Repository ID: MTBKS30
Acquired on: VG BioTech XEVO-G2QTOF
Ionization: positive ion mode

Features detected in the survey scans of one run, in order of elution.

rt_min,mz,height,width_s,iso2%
8.58,190.953,1.4e2,3,-
8.59,281.244,2.5e2,4,-
8.59,195.989,1.4e2,2,-
8.59,151.033,1.4e2,2,-
8.59,142.122,2.7e2,2,-
8.59,163.039,2.6e2,3,-
8.59,267.174,2.5e2,1,-
8.59,94.044,1.8e2,2,-
8.59,153.130,1.7e2,2,-
8.59,188.955,1.7e2,5,-
8.59,130.049,1.7e2,3,-
8.59,158.955,1.6e2,2,-
8.59,102.032,1.4e2,3,-
8.59,188.959,1.8e2,2,-
8.59,91.507,1.5e2,1,-
8.60,156.989,1.6e2,2,-
8.60,158.004,2.7e2,2,-
8.61,91.502,2.1e2,3,-
8.61,184.985,6.1e2,9,-
8.61,284.908,1.5e2,2,-
8.62,111.521,2.9e2,4,-
8.62,335.198,1.4e2,5,-
8.62,169.086,3.2e2,4,-
8.62,297.242,2.3e2,6,-
8.63,158.000,2.7e2,1,-
8.63,163.037,1.7e2,4,-
8.63,227.201,1.4e2,8,-
8.64,293.206,1.7e2,3,-
8.67,281.239,1.7e2,3,-
8.67,139.990,3.7e2,4,-
8.67,139.985,3.5e2,4,-
8.67,469.256,2.1e2,4,-
8.67,281.252,1.4e2,3,-
8.68,223.986,2.5e2,1,-
8.68,472.316,2.3e2,2,-
8.68,147.930,1.7e2,2,-
8.68,624.291,1.4e2,6,-
8.69,90.502,2.2e2,2,-
8.69,113.019,1.8e2,5,-
8.69,190.955,1.3e2,2,-
8.69,141.981,1.7e2,2,-
8.70,472.303,3.7e2,2,-
8.70,500.348,2.7e2,1,-
8.70,130.008,2.0e2,2,-
8.70,267.177,1.8e2,2,-
8.70,199.168,1.6e2,6,-
8.70,110.018,2.4e2,3,-
8.71,493.230,2.0e2,4,-
8.72,156.992,1.9e2,1,-
8.72,279.229,1.9e2,2,-
8.73,184.987,5.5e2,4,-
8.73,279.226,2.2e2,3,-
8.74,113.017,2.4e2,2,-
8.74,500.331,2.2e2,5,-
8.74,85.075,1.3e2,2,-
8.74,125.093,1.2e2,2,-
8.74,111.520,3.2e2,4,-
8.74,147.929,1.5e2,4,-
8.75,224.164,3.8e2,14,-
8.75,163.036,2.0e2,4,-
8.75,451.152,1.2e2,2,-
8.76,190.956,1.7e2,2,-
8.76,188.955,1.2e2,4,-
8.77,158.002,3.5e2,4,-
8.77,281.250,2.2e2,5,-
8.77,110.019,2.1e2,3,-
8.77,115.964,1.4e2,1,-
8.77,158.006,2.0e2,2,-
8.77,149.930,1.3e2,5,-
8.78,455.283,2.0e2,2,-
8.78,329.249,1.3e2,1,-
8.79,142.121,2.8e2,10,-
8.79,438.268,2.1e2,5,-
8.79,130.048,1.5e2,2,-
8.79,223.988,1.4e2,2,-
8.79,279.230,3.1e2,3,-
8.79,419.254,2.4e2,1,-
8.79,141.985,1.8e2,2,-
8.79,493.237,1.6e2,2,-
8.80,438.276,1.9e2,5,-
8.80,455.276,3.7e2,5,-
8.81,130.007,2.7e2,4,-
8.81,437.267,7.6e2,4,-
8.81,158.963,2.2e2,4,-
8.81,493.232,1.5e2,3,-
8.81,141.982,1.9e2,8,-
8.81,195.993,1.8e2,3,-
8.84,139.987,5.3e2,10,-
8.84,500.338,3.2e2,6,-
8.84,153.123,1.3e2,4,-
8.84,147.930,1.7e2,4,-
8.85,267.171,2.6e2,2,-
8.85,451.241,3.6e2,3,-
8.85,131.534,1.9e2,1,-
8.85,451.249,3.1e2,3,-
8.85,140.994,2.4e2,2,-
8.85,188.957,1.6e2,7,-
8.85,190.958,1.6e2,4,-
8.85,342.297,1.4e2,2,-
8.85,165.981,1.3e2,3,-
8.85,227.205,1.3e2,4,-
8.86,281.246,2.1e2,6,-
8.87,171.148,1.7e2,2,-
8.87,224.170,1.5e2,2,-
8.87,188.954,1.4e2,2,-
8.87,113.017,1.9e2,3,-
8.87,279.231,2.7e2,4,-
8.87,608.285,2.4e2,2,-
8.87,267.175,2.2e2,3,-
8.87,156.990,1.8e2,4,-
8.88,163.036,2.4e2,2,-
8.89,158.960,2.5e2,2,-
8.89,91.503,2.1e2,2,-
8.89,381.078,1.2e2,3,-
8.89,169.089,1.7e2,2,-
8.90,295.229,1.6e2,1,-
8.90,149.931,1.5e2,3,-
8.90,329.250,1.7e2,3,-
8.90,121.063,1.6e2,1,-
8.90,140.997,1.4e2,2,-
8.91,163.039,1.8e2,4,-
8.91,147.929,1.6e2,4,-
8.91,91.504,1.9e2,5,-
8.91,223.992,1.6e2,3,-
8.91,188.962,1.5e2,2,-
8.92,158.003,3.1e2,7,-
8.92,279.228,2.7e2,3,-
8.92,109.520,1.6e2,1,-
8.92,132.530,1.3e2,2,-
8.93,140.992,1.6e2,1,-
8.93,224.162,3.7e2,3,-
8.93,186.980,3.5e2,5,-
8.94,113.015,2.3e2,2,-
8.94,139.982,1.3e2,1,-
8.94,188.955,2.4e2,3,-
8.94,281.251,1.3e2,2,-
8.95,90.509,2.2e2,2,-
8.95,171.150,1.7e2,3,-
8.95,140.997,1.5e2,1,-
8.95,111.521,5.2e2,2,-
8.95,213.185,1.3e2,2,-
8.96,227.199,1.9e2,4,-
8.96,121.066,1.4e2,2,-
8.97,184.985,7.1e2,7,-
8.97,158.962,2.5e2,6,-
8.97,190.957,2.0e2,8,-
8.97,163.042,1.9e2,1,-
8.97,188.955,1.5e2,1,-
8.97,223.994,1.3e2,3,-
8.98,195.996,1.9e2,3,-
8.98,335.200,1.5e2,5,-
8.98,281.250,1.3e2,1,-
8.98,297.242,2.9e2,4,-
8.99,169.088,2.2e2,7,-
8.99,655.251,1.5e2,3,-
9.02,112.518,2.5e2,3,-
9.02,130.008,2.1e2,4,-
9.02,163.038,2.0e2,3,-
9.02,267.174,2.0e2,3,-
9.02,281.245,2.2e2,3,-
9.02,113.018,2.1e2,3,-
9.02,498.323,1.9e2,3,-
9.02,140.999,1.6e2,3,-
9.02,451.250,1.3e2,1,-
9.03,195.176,1.4e2,2,-
9.03,113.015,2.0e2,3,-
9.03,91.505,1.5e2,4,-
9.03,149.930,1.4e2,6,-
9.03,284.912,1.3e2,4,-
9.04,611.158,1.4e2,3,-
9.04,186.989,1.6e2,2,-
9.04,297.237,1.5e2,2,-
9.04,435.251,1.3e2,4,-
9.04,223.988,2.1e2,3,-
9.05,188.955,1.9e2,4,-
9.05,224.165,4.5e2,8,-
9.05,156.988,1.6e2,1,-
9.05,153.126,1.5e2,2,-
9.05,132.532,1.5e2,2,-
9.06,113.017,2.4e2,1,-
9.06,188.958,2.4e2,2,-
9.06,498.318,1.6e2,3,-
9.06,94.044,2.0e2,7,-
9.06,624.283,1.7e2,1,-
9.06,171.143,1.5e2,3,-
9.06,435.261,1.3e2,2,-
9.07,142.123,3.0e2,10,-
9.07,148.060,1.4e2,4,-
9.08,156.991,1.7e2,8,-
9.09,182.962,1.7e2,3,-
9.09,163.039,2.0e2,6,-
9.10,158.001,2.6e2,8,-
9.10,130.048,1.9e2,5,-
9.10,195.993,1.8e2,3,-
9.10,279.230,2.5e2,2,-
9.10,141.981,2.1e2,2,-
9.10,227.198,2.0e2,9,-
9.10,337.276,2.0e2,2,-
9.10,297.244,1.7e2,7,-
9.10,169.089,1.5e2,2,-
9.11,131.534,2.0e2,4,-
9.11,121.064,1.6e2,4,-
9.12,139.985,3.6e2,3,-
9.12,151.032,1.9e2,2,-
9.12,149.932,1.4e2,3,-
9.13,255.231,2.6e2,1,-
9.13,452.246,1.5e2,4,-
9.13,521.359,5.1e2,4,-
9.13,199.170,1.3e2,5,-
9.14,188.960,1.6e2,5,-
9.14,412.208,1.4e2,3,-
9.15,522.340,1.2e2,3,-
9.15,113.017,2.6e2,11,-
9.15,131.533,2.0e2,4,-
9.18,142.120,3.7e2,5,-
9.18,149.929,1.4e2,4,-
9.19,553.276,5.5e2,3,-
9.19,279.232,3.4e2,4,-
9.19,286.124,2.5e2,5,-
9.19,554.289,1.8e2,4,-
9.19,560.380,1.7e2,2,-
9.19,624.281,1.5e2,3,-
9.19,149.023,1.3e2,6,-
9.20,223.989,1.6e2,7,-
9.20,497.309,2.9e2,4,-
9.20,128.108,1.6e2,3,-
9.20,243.213,1.5e2,2,-
9.21,279.227,2.0e2,3,-
9.21,163.042,1.4e2,3,-
9.22,553.267,4.0e2,1,-
9.22,335.260,3.0e2,2,-
9.22,110.022,1.3e2,2,-
9.23,140.992,2.1e2,2,-
9.23,297.250,1.5e2,1,-
9.23,354.267,2.1e2,3,-
9.24,553.278,3.3e2,1,-
9.24,497.320,1.9e2,2,-
9.25,163.037,1.9e2,5,-
9.25,297.239,1.7e2,2,-
9.25,112.515,1.4e2,2,-
9.26,186.981,2.4e2,3,-
9.26,91.503,2.2e2,9,-
9.26,188.960,1.7e2,2,-
9.26,140.995,2.2e2,2,-
9.26,608.290,1.6e2,2,-
9.26,151.035,1.6e2,2,-
9.26,284.911,1.9e2,3,-
9.27,158.961,2.4e2,4,-
9.27,190.959,1.9e2,3,-
9.27,128.105,1.3e2,2,-
9.27,149.933,2.6e2,1,-
9.27,121.064,1.7e2,7,-
9.28,255.229,1.7e2,2,-
9.28,327.078,1.5e2,2,-
9.28,158.984,1.4e2,2,-
9.28,141.983,2.4e2,1,-
9.28,281.249,1.8e2,4,-
9.28,624.290,1.8e2,4,-
9.28,94.044,1.6e2,3,-
9.29,478.293,2.4e2,2,-
9.29,297.245,1.4e2,3,-
9.29,158.959,2.5e2,5,-
9.29,195.994,1.3e2,2,-
9.30,195.990,1.7e2,4,-
9.30,85.077,1.3e2,4,-
9.30,169.978,1.2e2,2,-
9.30,156.987,1.8e2,1,-
9.30,186.984,2.4e2,4,-
9.31,182.957,1.6e2,1,-
9.32,326.372,2.7e2,3,-
9.32,147.930,2.3e2,3,-
9.32,156.995,1.8e2,3,-
9.32,90.505,5.8e2,9,-
9.32,326.379,2.7e2,5,-
9.34,112.519,3.6e2,3,-
9.34,279.229,2.6e2,5,-
9.34,94.045,2.6e2,3,-
9.35,143.959,1.3e2,4,-
9.35,169.085,2.5e2,10,-
9.36,151.036,1.8e2,2,-
9.36,153.127,1.7e2,3,-
9.36,149.931,1.4e2,1,-
9.36,267.172,1.3e2,4,-
9.37,171.148,1.4e2,1,-
9.37,94.042,1.4e2,1,-
9.37,255.232,1.7e2,3,-
9.37,156.991,1.4e2,8,-
9.38,176.087,1.5e2,2,-
9.38,685.278,1.4e2,4,-
9.38,158.000,1.7e2,7,-
9.38,241.217,1.4e2,3,-
9.38,190.958,2.4e2,3,-
9.38,284.912,1.7e2,1,-
9.38,142.990,1.3e2,1,-
9.38,590.277,1.2e2,1,-
9.39,281.249,2.9e2,2,-
9.39,142.120,2.1e2,1,-
9.39,110.020,1.7e2,2,-
9.39,112.517,1.6e2,2,-
9.39,147.933,1.5e2,3,-
9.39,608.294,1.5e2,2,-
9.39,188.953,1.5e2,2,-
9.40,163.041,2.0e2,3,-
9.40,223.988,1.5e2,1,-
9.40,281.245,2.4e2,3,-
9.40,182.961,1.3e2,1,-
9.41,128.103,1.5e2,3,-
9.41,608.287,1.9e2,1,-
9.41,188.963,1.7e2,1,-
9.41,151.033,1.5e2,3,-
9.42,653.259,1.6e2,4,-
9.42,623.266,1.3e2,1,-
9.42,99.512,1.3e2,2,-
9.42,624.248,1.3e2,3,-
9.42,142.123,4.0e2,4,-
9.42,163.035,2.8e2,1,-
9.42,147.929,1.8e2,2,-
9.42,195.993,1.3e2,5,-
9.43,158.002,2.7e2,3,-
9.43,279.230,2.6e2,4,-
9.43,165.982,1.6e2,2,-
9.43,141.983,2.2e2,3,-
9.43,140.994,1.4e2,2,-
9.44,131.534,2.1e2,2,-
9.44,149.932,1.3e2,2,-
9.44,142.127,1.6e2,2,-
9.45,223.987,1.9e2,3,-
9.45,147.931,1.7e2,6,-
9.45,653.246,1.5e2,2,-
9.45,188.956,1.5e2,2,-
9.46,255.228,1.5e2,2,-
9.46,313.269,1.3e2,2,-
9.46,279.235,2.2e2,3,-
9.46,90.510,1.7e2,3,-
9.46,121.065,1.5e2,1,-
9.46,141.983,2.5e2,1,-
9.46,186.985,1.8e2,1,-
9.47,284.908,1.9e2,1,-
9.47,281.247,1.5e2,1,-
9.47,130.051,1.6e2,2,-
9.47,609.266,1.3e2,1,-
9.48,160.983,1.3e2,5,-
9.48,131.531,2.2e2,2,-
9.48,140.995,1.6e2,4,-
9.48,114.016,1.6e2,1,-
9.49,203.180,3.4e2,5,-
9.49,281.253,1.4e2,3,-
9.49,112.518,2.6e2,8,-
9.49,147.115,2.3e2,3,-
9.49,140.991,1.9e2,10,-
9.49,381.081,1.4e2,3,-
9.50,156.989,2.1e2,4,-
9.52,186.983,5.3e2,2,-
9.53,163.039,2.1e2,3,-
9.53,195.991,1.5e2,3,-
9.53,355.102,1.4e2,3,-
9.53,653.261,2.7e2,5,-
9.53,297.243,1.6e2,3,-
9.53,653.245,1.5e2,1,-
9.54,188.960,1.5e2,5,-
9.54,186.980,3.1e2,3,-
9.54,110.019,2.0e2,4,-
9.55,128.107,1.6e2,1,-
9.55,224.164,3.9e2,1,-
9.55,143.958,1.6e2,2,-
9.55,611.165,1.3e2,2,-
9.55,113.016,2.5e2,3,-
9.55,151.035,1.4e2,2,-
9.55,652.262,1.3e2,1,-
9.55,182.964,1.3e2,4,-
9.56,203.176,2.9e2,5,-
9.57,91.505,2.4e2,3,-
9.57,203.182,2.3e2,1,-
9.57,153.127,1.6e2,1,-
9.57,284.910,1.3e2,2,-
9.57,163.038,2.5e2,3,-
9.57,223.983,1.8e2,2,-
9.57,157.999,1.5e2,1,-
9.58,169.087,2.2e2,4,-
9.58,156.990,2.2e2,3,-
9.58,624.290,1.4e2,3,-
9.59,142.122,4.4e2,9,-
9.59,355.406,1.7e2,2,-
9.59,91.503,2.6e2,1,-
9.59,121.063,1.7e2,2,-
9.59,223.989,2.1e2,1,-
9.59,94.044,2.0e2,6,-
9.60,139.987,5.0e2,3,-
9.60,255.234,2.8e2,3,-
9.60,130.046,1.4e2,2,-
9.60,281.239,1.3e2,1,-
9.61,130.049,2.6e2,1,-
9.61,182.962,1.4e2,1,-
9.61,608.279,1.3e2,2,-
9.61,354.410,7.2e2,3,-
9.61,141.986,1.3e2,3,-
9.61,112.515,1.3e2,2,-
9.62,158.958,1.4e2,8,-
9.62,90.501,1.7e2,2,-
9.63,149.929,2.0e2,3,-
